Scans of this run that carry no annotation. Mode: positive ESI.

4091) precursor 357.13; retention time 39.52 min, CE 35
153.02 5
285.10 12
301.11 27
339.09 100

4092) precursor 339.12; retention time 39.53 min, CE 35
153.08 13
159.18 9
161.11 24
165.11 9
179.04 100
181.15 4
187.17 6
195.18 4
213.08 23
321.16 7

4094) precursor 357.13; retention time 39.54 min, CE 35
285.19 4
301.18 27
339.11 100

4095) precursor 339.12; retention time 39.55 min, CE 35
153.05 11
159.08 9
161.06 24
165.05 8
179.07 100
181.05 4
187.20 6
195.18 4
213.06 20
321.20 8

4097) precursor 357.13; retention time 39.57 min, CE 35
301.22 35
339.11 100

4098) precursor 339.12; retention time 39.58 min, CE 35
153.12 12
159.13 7
161.06 23
165.10 9
179.06 100
187.14 6
213.17 22
321.23 8

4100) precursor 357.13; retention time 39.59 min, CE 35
301.11 47
339.13 100

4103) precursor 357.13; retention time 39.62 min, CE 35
273.20 9
301.13 100
339.16 69

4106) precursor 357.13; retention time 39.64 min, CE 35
273.20 8
301.10 100
339.13 29

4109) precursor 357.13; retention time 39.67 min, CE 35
273.19 6
301.04 100
339.12 27

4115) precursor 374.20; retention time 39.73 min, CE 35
339.12 100
356.91 30

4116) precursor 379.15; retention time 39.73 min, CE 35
171.19 22
185.10 10
203.13 13
265.21 6
310.01 7
311.04 24
343.30 9
361.19 100

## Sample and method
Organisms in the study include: Glycyrrhiza glabra, Glycyrrhiza pallidiflora, Glycyrrhiza uralensis
Acquired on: LTQ-FT (Thermo Fisher Scientific)
Sample: isolate: KDRI2022_SE34_GG0001; organism: Glycyrrhiza glabra; tissue: leaf
Dataset: Comparison of leaf metabolits among Glycyrrhiza species
Accession: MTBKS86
